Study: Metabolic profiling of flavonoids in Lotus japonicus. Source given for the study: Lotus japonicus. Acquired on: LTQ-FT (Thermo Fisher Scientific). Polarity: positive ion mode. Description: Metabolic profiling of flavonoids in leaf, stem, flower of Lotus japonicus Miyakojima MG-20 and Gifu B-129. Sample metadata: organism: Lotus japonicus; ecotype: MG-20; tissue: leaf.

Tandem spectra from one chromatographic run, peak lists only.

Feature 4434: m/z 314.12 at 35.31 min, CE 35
mass: 147.07,177.04,296.67
rel. int.: 7,7,100

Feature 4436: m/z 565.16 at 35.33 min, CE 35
mass: 287.16,418.94,432.98,433.99
rel. int.: 10,5,100,8

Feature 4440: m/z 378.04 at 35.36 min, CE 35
mass: 308.12,309.28,309.96,310.90
rel. int.: 6,26,100,15

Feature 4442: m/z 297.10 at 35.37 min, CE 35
mass: 147.09,165.14,249.27,250.09,251.12,279.06
rel. int.: 100,4,6,21,13,23

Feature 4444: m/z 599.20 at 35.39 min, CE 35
mass: 461.02,478.99,515.09,527.01,545.04,563.08,564.15,580.93,582.02
rel. int.: 20,12,5,11,10,100,5,82,5

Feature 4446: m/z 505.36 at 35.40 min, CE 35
mass: 169.98,271.24,311.13,312.24,323.25,324.27,325.21,327.39,329.20,330.10,340.96,341.98,357.22,358.26,372.69,373.82,401.14,416.08,428.81,431.21,433.15,438.91,443.19,444.01,447.21,456.34,458.16,459.19,460.16,461.23,468.85,486.01,487.02,487.94,490.99,495.01
rel. int.: 11,100,6,15,13,27,6,5,35,7,6,22,37,6,26,7,4,7,5,8,6,6,5,4,10,5,6,37,17,11,9,28,42,10,5,7

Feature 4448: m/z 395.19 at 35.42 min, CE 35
mass: 146.92,198.19,231.09,232.07,233.32,247.09,249.13,260.07,273.07,279.17,287.14,289.19,290.40,296.97,300.88,305.96,311.97,313.06,326.04,335.01,349.04,350.06,350.99,352.45,353.28,355.68,358.25,359.11,364.69,365.43,373.29,375.69,376.46,377.10,378.33,385.14
rel. int.: 16,7,29,9,6,9,18,8,7,7,20,28,9,9,6,9,21,9,11,33,22,14,9,13,16,6,8,9,7,7,8,23,38,100,11,31

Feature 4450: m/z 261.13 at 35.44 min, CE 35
mass: 98.04,99.04,122.19,126.12,140.21,147.07,162.27,186.15,190.11,204.21,205.17,206.74,215.03,216.23,218.84,220.15,221.20,226.04,239.21,240.06,242.17,243.02,244.07,261.22
rel. int.: 99,11,9,7,7,7,5,6,4,24,4,9,8,12,22,22,11,5,6,7,44,15,13,100

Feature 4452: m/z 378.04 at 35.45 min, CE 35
mass: 308.07,309.09,309.98,311.08
rel. int.: 4,17,100,13

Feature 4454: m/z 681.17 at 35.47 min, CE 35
mass: 287.15,288.16,433.01,434.00,516.97,534.93
rel. int.: 100,12,90,18,5,16

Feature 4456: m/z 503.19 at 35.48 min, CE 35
mass: 161.08,175.19,217.13,291.17,311.10,323.13,340.99,485.07
rel. int.: 7,6,5,7,50,100,29,8

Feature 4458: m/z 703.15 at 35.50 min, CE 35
mass: 513.08,557.11,558.10,617.09,659.04
rel. int.: 15,100,29,4,10

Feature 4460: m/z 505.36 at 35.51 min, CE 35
mass: 176.22,292.14,311.09,312.13,323.19,324.18,325.22,340.97,342.00,459.13,486.15,487.10
rel. int.: 4,6,15,39,36,100,13,9,22,11,7,6

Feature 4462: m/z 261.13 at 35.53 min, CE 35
mass: 98.07,99.02,126.08,140.07,144.06,144.82,147.11,172.23,180.12,204.35,205.32,207.99,214.03,215.05,216.15,218.33,219.02,219.97,220.94,239.32,240.29,242.22,243.19,244.27,245.24,245.95,261.09
rel. int.: 65,9,3,8,6,4,3,3,5,8,6,3,5,5,4,4,12,6,8,3,6,22,12,10,3,3,100

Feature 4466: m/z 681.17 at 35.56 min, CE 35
mass: 287.17,288.16,432.97,434.02,534.92
rel. int.: 100,12,95,16,21

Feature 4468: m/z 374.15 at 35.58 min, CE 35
mass: 127.12,194.97,199.05,216.99,230.84,234.92,248.21,249.07,266.08,271.20,302.94,320.89,321.95,327.15,328.17,329.05,338.23,338.84,339.95
rel. int.: 21,8,6,19,24,12,9,17,7,6,16,48,8,24,8,5,9,100,13

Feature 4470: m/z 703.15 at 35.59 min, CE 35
mass: 513.11,514.11,557.12,558.11,617.14,659.10
rel. int.: 14,5,100,24,4,8

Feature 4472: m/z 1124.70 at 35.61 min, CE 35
mass: 994.59,1065.59,1066.62,1067.61,1068.67,1095.65,1105.68,1106.66,1107.66
rel. int.: 9,100,64,22,6,4,24,15,5

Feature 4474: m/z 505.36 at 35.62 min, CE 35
mass: 161.20,218.14,271.22,292.09,311.14,312.15,323.11,324.11,325.15,329.24,341.25,342.04,355.23,373.00,377.26,406.81,407.94,415.43,416.52,417.50,431.28,433.19,438.05,445.32,458.36,459.14,460.16,460.96,466.54,469.07,473.09,476.03,486.03,487.14,488.29,494.71
rel. int.: 5,5,7,7,22,47,39,100,10,5,19,21,6,4,5,6,7,19,6,4,6,7,8,5,6,28,8,10,9,4,4,4,27,10,5,7

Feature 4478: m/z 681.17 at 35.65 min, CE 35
mass: 287.12,288.05,432.96,434.12,534.92,535.88
rel. int.: 100,13,89,15,17,5

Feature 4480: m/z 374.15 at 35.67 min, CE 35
mass: 126.98,188.91,194.93,199.11,216.99,230.94,234.95,248.27,249.13,266.10,302.91,320.22,320.83,321.94,327.12,328.25,338.82,340.03
rel. int.: 19,4,9,7,20,16,8,8,12,7,7,5,35,8,17,8,100,13

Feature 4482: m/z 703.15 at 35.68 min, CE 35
mass: 513.08,557.14,558.13,617.11,659.07
rel. int.: 14,100,24,4,8

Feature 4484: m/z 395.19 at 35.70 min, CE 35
mass: 198.15,231.07,248.87,308.94,340.65,351.05,359.08,376.87
rel. int.: 7,13,12,8,7,48,6,100

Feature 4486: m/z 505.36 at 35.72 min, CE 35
mass: 271.27,311.24,312.20,323.20,324.10,325.27,326.33,329.48,342.00,357.14,372.23,373.23,407.40,415.64,418.86,431.42,432.22,433.06,438.06,445.18,455.91,457.41,459.10,460.30,461.18,462.49,464.11,466.17,469.03,480.83,485.14,486.12,487.16,488.27,489.13,494.97
rel. int.: 45,14,18,11,49,11,13,13,21,13,13,14,18,40,18,14,18,22,16,13,11,17,100,19,19,22,18,48,13,13,18,45,89,37,24,46

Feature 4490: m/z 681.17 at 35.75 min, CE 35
mass: 287.15,288.20,432.97,433.97,535.03
rel. int.: 100,14,96,17,19

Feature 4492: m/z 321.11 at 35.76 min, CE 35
mass: 188.12,205.15,275.11,276.07,285.07,286.17,303.00,304.09
rel. int.: 8,9,72,12,66,12,100,17

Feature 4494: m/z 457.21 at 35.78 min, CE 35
mass: 134.96,173.08,191.12,209.19,371.23,413.18,415.09,415.98,421.20,437.70,438.93,440.05
rel. int.: 4,6,49,100,9,14,11,6,12,6,62,5

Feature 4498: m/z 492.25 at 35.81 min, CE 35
mass: 173.11,191.15,209.13,226.96,231.08,257.29,353.13,403.09,421.12,439.00,456.32,456.95,474.14,474.96,482.21
rel. int.: 17,49,92,36,4,4,5,6,15,63,10,100,12,17,13

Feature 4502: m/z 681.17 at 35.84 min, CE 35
mass: 257.18,287.14,288.09,432.99,434.07,504.99,534.94,561.19
rel. int.: 13,100,14,98,14,5,21,4

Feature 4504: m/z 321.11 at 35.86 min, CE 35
mass: 188.16,205.17,275.07,276.06,285.07,286.10,303.08,304.12
rel. int.: 7,8,72,14,75,9,100,14

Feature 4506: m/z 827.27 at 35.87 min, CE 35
mass: 271.16,287.17,417.00,433.02,649.31,809.18
rel. int.: 8,91,9,100,12,14

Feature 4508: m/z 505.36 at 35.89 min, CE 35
mass: 271.24,310.00,311.01,313.17,359.21,361.12,367.06,372.84,373.83,388.45,400.85,406.71,407.98,408.73,415.91,416.98,417.87,418.97,420.10,422.99,432.12,433.34,444.76,457.90,459.14,460.18,461.15,462.93,469.05,484.32,486.35,487.09,488.07,494.88,495.79,496.85
rel. int.: 72,6,14,7,7,6,6,9,14,6,7,34,20,8,100,30,12,72,9,9,7,7,7,7,58,16,23,12,7,10,20,55,22,25,10,12

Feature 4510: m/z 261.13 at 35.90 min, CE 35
mass: 97.98,99.15,122.22,127.11,130.03,140.08,162.05,176.96,184.97,186.11,204.24,215.10,216.23,217.13,218.04,218.90,219.99,221.03,224.25,231.95,238.89,240.76,242.07,243.17,244.14,245.46,251.12,261.10
rel. int.: 100,9,5,6,9,16,5,6,6,14,23,20,6,8,7,22,5,8,6,6,6,9,26,25,8,6,6,90

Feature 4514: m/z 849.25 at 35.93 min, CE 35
mass: 417.18,703.17,704.20
rel. int.: 21,100,31

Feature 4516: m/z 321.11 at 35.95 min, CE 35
mass: 188.11,205.16,275.08,276.14,285.01,286.08,303.09,304.07
rel. int.: 6,9,71,11,69,13,100,14

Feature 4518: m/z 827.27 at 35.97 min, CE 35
mass: 287.10,432.98,680.90
rel. int.: 91,100,6

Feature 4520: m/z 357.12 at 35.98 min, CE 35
mass: 207.11,311.11
rel. int.: 100,19

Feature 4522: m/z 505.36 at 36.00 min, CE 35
mass: 271.22,307.93,342.63,360.68,372.80,373.74,375.27,377.34,401.04,415.63,417.26,418.27,418.96,423.33,430.67,432.15,433.13,438.51,439.49,440.46,444.07,459.16,460.16,461.03,462.81,463.92,467.04,468.46,472.71,483.56,484.85,486.19,487.10,488.19,489.16,495.00
rel. int.: 52,5,5,5,100,67,5,5,7,9,5,9,18,8,5,7,11,61,47,5,6,39,14,13,5,6,4,8,10,8,5,17,49,16,5,11

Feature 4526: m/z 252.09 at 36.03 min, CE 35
mass: 175.17,206.13,207.11,208.10,210.97,233.92,235.00
rel. int.: 5,100,98,7,4,98,13

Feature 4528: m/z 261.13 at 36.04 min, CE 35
mass: 97.98,99.12,122.10,140.02,177.12,185.33,186.11,204.22,205.24,206.35,215.16,217.24,218.88,219.98,220.97,231.89,234.03,239.52,240.17,241.21,242.15,243.20,244.20,261.11
rel. int.: 92,7,6,9,9,5,11,16,5,8,10,8,16,16,6,6,4,6,5,6,20,21,13,100
